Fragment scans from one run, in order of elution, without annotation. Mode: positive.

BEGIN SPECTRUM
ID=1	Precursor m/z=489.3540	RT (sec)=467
mz Intensity
133.0275 136
134.0309 40
143.0886 36
223.1478 53
231.1340 35
388.2525 115
389.2713 46
449.3066 46
457.3188 74
458.3287 52
461.3222 44
462.3503 44
474.3750 44
489.3539 999
END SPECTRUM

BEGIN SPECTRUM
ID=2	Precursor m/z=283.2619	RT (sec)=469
mz Intensity
97.0659 548
102.0946 548
105.0714 584
121.0998 651
123.1207 629
145.1014 999
149.1355 703
171.1194 511
173.1333 533
179.1409 844
187.1108 614
191.1814 496
228.8937 511
229.1611 688
END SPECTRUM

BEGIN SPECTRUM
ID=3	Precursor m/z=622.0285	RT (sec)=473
mz Intensity
289.9425 13
331.9504 21
351.9586 23
393.9695 48
413.9766 27
415.9711 26
455.9867 41
457.9830 15
475.9914 43
477.9881 80
540.0057 182
541.0092 24
558.0150 62
622.0281 999
END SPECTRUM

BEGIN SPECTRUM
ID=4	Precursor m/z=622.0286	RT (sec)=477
mz Intensity
331.9531 25
351.9603 15
393.9697 50
413.9763 27
415.9712 32
455.9876 37
475.9925 49
477.9883 63
540.0061 177
541.0080 22
545.2530 35
558.0170 62
605.2760 23
622.0289 999
END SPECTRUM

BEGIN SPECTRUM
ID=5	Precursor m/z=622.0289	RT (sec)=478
mz Intensity
331.9528 23
351.9580 19
393.9689 40
413.9738 31
415.9714 28
455.9857 40
457.9844 20
475.9941 39
477.9880 68
540.0049 183
541.0016 14
545.2548 21
558.0165 56
622.0283 999
END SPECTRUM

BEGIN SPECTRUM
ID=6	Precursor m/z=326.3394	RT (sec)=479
mz Intensity
130.1219 45
135.0780 36
139.1109 60
140.1394 26
198.1872 51
233.8984 46
243.8833 46
256.2674 121
257.2655 50
324.3179 29
326.3401 999
END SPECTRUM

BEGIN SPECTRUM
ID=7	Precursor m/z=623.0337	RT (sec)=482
mz Intensity
331.9518 140
351.9585 62
353.9554 78
393.9701 232
413.9796 117
415.9673 136
455.9857 164
457.9836 70
475.9925 188
477.9899 355
540.0048 999
541.0110 87
558.0165 347
623.0324 893
END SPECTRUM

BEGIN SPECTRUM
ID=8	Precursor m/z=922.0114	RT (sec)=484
mz Intensity
139.1099 57
177.0927 69
221.0445 65
284.8201 75
290.9883 66
314.2073 67
341.9301 55
347.1847 64
409.3275 123
410.3317 55
431.2338 66
606.4054 59
919.5441 66
922.0174 999
END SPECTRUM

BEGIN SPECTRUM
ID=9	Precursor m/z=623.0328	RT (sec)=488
mz Intensity
289.9407 83
331.9522 145
351.9617 87
393.9684 228
413.9748 145
415.9699 172
455.9852 223
457.9835 58
475.9911 239
477.9866 367
540.0029 999
541.0062 127
558.0131 309
623.0305 912
END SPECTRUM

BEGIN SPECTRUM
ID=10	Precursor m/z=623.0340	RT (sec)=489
mz Intensity
289.9433 59
331.9492 133
351.9592 103
393.9690 221
413.9762 148
415.9680 122
455.9864 159
457.9818 64
475.9926 262
477.9876 409
540.0055 999
541.0123 119
558.0157 302
623.0314 848
END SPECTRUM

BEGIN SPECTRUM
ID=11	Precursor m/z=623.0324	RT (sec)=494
mz Intensity
287.9450 66
289.9454 66
331.9532 128
351.9557 120
393.9686 259
413.9742 139
415.9701 135
455.9857 180
475.9920 187
477.9872 335
540.0054 993
541.0097 110
558.0175 364
623.0320 999
END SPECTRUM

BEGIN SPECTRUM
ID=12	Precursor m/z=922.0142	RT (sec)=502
mz Intensity
133.1028 75
215.1197 55
256.2004 58
285.8200 56
289.9720 48
299.1680 47
337.9946 45
378.9337 51
393.9780 47
431.1826 52
467.7812 47
531.4146 46
683.4386 46
922.0081 999
END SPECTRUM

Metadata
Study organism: Coral
Instrument: Q Exactive
Study: Coral Organelles
